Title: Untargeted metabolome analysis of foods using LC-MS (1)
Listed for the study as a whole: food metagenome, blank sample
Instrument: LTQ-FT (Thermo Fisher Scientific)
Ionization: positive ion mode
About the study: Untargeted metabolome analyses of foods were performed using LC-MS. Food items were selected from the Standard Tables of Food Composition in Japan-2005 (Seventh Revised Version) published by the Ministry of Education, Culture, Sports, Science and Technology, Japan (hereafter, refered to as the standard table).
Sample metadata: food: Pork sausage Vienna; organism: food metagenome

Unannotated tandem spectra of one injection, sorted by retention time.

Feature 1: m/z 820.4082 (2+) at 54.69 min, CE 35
+++ (30-100%): m/z 719.012, 734.151, 758.273, 802.694, 934.711, 982.824
++ (5-30%): m/z 684.191, 788.525, 1601.973

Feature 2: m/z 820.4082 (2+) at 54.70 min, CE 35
+++ (30-100%): m/z 809.654
++ (5-30%): m/z 403.462, 464.292, 695.419, 776.983, 784.415, 802.385, 803.352, 829.841, 849.482, 906.589, 1151.945
+ (0-5%): m/z 600.042, 627.606, 689.014

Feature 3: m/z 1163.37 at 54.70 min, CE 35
+++ (30-100%): m/z 646.097, 1124.863

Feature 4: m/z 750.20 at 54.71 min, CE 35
+++ (30-100%): m/z 537.311, 651.078, 657.129, 683.370, 689.659, 701.963, 710.864, 714.442
++ (5-30%): m/z 232.962, 327.307, 358.755, 382.059, 446.266, 475.106, 550.780, 622.583, 660.393, 691.434, 692.179, 713.314, 718.491, 722.708

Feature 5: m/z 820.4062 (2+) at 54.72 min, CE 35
+++ (30-100%): m/z 464.319, 615.380, 667.532, 837.083, 908.598
++ (5-30%): m/z 294.981, 462.711, 475.495, 504.296, 646.307, 690.130, 701.177, 757.867, 784.453, 804.546, 910.182, 1248.064

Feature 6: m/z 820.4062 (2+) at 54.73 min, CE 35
+++ (30-100%): m/z 758.026, 771.097, 802.492, 1004.755
++ (5-30%): m/z 444.570, 463.758, 465.172, 622.290, 707.613, 724.371, 759.386, 775.483, 783.828, 788.022, 797.556, 801.857, 846.709, 905.229, 948.696, 1018.484, 1130.598, 1637.416

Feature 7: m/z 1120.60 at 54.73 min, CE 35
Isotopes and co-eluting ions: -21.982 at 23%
+++ (30-100%): m/z 743.677, 944.364, 989.342, 1077.166, 1090.786
++ (5-30%): m/z 729.314, 764.050, 965.189, 990.097, 1029.089

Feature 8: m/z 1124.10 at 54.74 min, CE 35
+++ (30-100%): m/z 1103.923
++ (5-30%): m/z 1026.106

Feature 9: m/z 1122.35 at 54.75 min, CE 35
+++ (30-100%): m/z 878.193, 990.178, 1098.568
++ (5-30%): m/z 340.010, 566.153, 706.349, 766.161, 778.206, 779.079, 790.075, 809.296, 860.656, 862.901, 890.308, 891.247, 942.009, 958.407, 970.001
+ (0-5%): m/z 659.056, 870.825, 1091.130

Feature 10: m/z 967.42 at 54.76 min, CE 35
+++ (30-100%): m/z 868.351, 936.166, 948.721, 950.286
++ (5-30%): m/z 415.079, 475.963, 752.055, 775.108, 787.930, 815.492, 831.340, 841.128, 855.203, 876.864, 918.122
+ (0-5%): m/z 804.158

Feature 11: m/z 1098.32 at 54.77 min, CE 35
+++ (30-100%): m/z 422.247, 595.261, 696.520, 721.680, 736.489, 894.339, 1007.033, 1015.662, 1018.223, 1062.780, 1071.095
++ (5-30%): m/z 814.397, 1008.203, 1054.343

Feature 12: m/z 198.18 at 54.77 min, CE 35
+++ (30-100%): m/z 82.952, 97.007, 100.021, 106.924, 120.964, 180.032
++ (5-30%): m/z 68.897, 80.959, 86.103, 93.053, 95.094, 110.959, 114.075, 125.045, 128.122, 134.955, 138.013, 156.182, 156.909, 163.091, 177.141, 181.150
